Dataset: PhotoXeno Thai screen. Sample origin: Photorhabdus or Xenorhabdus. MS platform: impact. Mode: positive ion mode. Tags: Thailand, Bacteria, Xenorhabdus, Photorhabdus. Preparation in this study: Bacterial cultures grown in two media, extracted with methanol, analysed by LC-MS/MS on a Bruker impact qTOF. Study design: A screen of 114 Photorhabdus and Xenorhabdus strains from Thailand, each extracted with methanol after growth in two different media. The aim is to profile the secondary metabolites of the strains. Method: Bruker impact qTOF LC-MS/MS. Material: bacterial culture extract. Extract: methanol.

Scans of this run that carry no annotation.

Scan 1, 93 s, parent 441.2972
116.070   43 / 147.076   19 /
158.963   18 / 169.134   58 /
173.129   21 / 197.129   43 /
213.124   20 / 227.103   41 /
230.114   100 / 244.129   69 /
249.061   28 / 287.044   17 /
326.173   30 / 441.297   83

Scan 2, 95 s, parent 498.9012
127.086   19 / 129.100   22 /
155.081   30 / 158.963   26 /
187.108   100 / 189.087   20 /
204.061   18 / 226.951   39 /
230.112   53 / 249.061   89 /
255.071   23 / 269.109   19 /
273.082   22 / 298.116   31

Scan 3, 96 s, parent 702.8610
187.107   8 / 188.071   8 /
204.064   5 / 226.951   15 /
244.130   5 / 249.061   100 /
250.063   14 / 250.119   19 /
409.180   6 / 441.296   17 /
472.215   5 / 475.131   6 /
486.230   5 / 488.213   5

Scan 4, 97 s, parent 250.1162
95.060   34 / 103.052   23 /
105.070   46 / 110.023   31 /
110.072   54 / 115.053   20 /
117.986   34 / 118.994   41 /
130.066   62 / 132.044   22 /
158.061   100 / 193.135   34 /
195.112   31 / 250.116   30

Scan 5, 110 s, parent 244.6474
98.059   10 / 103.053   24 /
105.069   16 / 110.070   9 /
113.106   7 / 120.080   100 /
121.064   26 / 129.065   18 /
129.101   16 / 130.086   17 /
147.112   18 / 152.106   7 /
197.128   39 / 217.133   8

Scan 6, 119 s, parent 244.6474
103.053   8 / 105.069   6 /
120.080   59 / 129.065   36 /
129.101   17 / 130.086   22 /
147.112   24 / 169.133   6 /
197.128   100 / 198.132   11 /
217.134   20 / 225.123   35 /
226.127   7 / 226.155   5

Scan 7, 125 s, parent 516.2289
127.086   5 / 132.102   4 /
136.075   7 / 148.061   3 /
155.081   25 / 185.092   3 /
187.108   9 / 205.082   7 /
244.129   4 / 259.111   7 /
261.124   43 / 283.106   4 /
302.134   100 / 303.138   13

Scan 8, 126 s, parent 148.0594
95.045   14 / 96.054   11 /
102.043   18 / 103.053   100 /
105.043   9 / 110.008   9 /
115.053   29 / 117.056   22 /
118.060   10 / 125.103   10 /
131.046   28 / 135.090   13 /
142.062   13 / 144.081   18

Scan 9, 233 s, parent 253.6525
110.070   19 / 114.090   100 /
115.094   9 / 116.070   20 /
120.080   30 / 129.102   17 /
132.080   23 / 140.071   16 /
142.085   48 / 143.090   9 /
156.075   11 / 188.176   20 /
193.133   28 / 213.159   28

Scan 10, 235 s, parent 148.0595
95.048   13 / 95.083   13 /
96.080   26 / 103.053   100 /
104.056   17 / 109.048   17 /
110.034   30 / 117.055   16 /
120.067   16 / 130.078   14 /
131.050   16 / 131.062   14 /
143.071   12 / 144.080   19

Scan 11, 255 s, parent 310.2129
98.059   6 / 101.106   9 /
104.052   96 / 120.080   65 /
129.101   39 / 130.085   43 /
147.112   66 / 217.133   38 /
218.137   6 / 226.155   14 /
244.166   100 / 245.129   12 /
245.169   13 / 300.171   8

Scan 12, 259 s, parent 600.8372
227.102   10 / 227.139   27 /
261.124   13 / 298.176   16 /
326.170   8 / 376.184   9 /
489.233   16 / 570.331   37 /
570.834   20 / 592.325   100 /
592.827   54 / 593.328   17 /
599.331   9 / 600.838   38
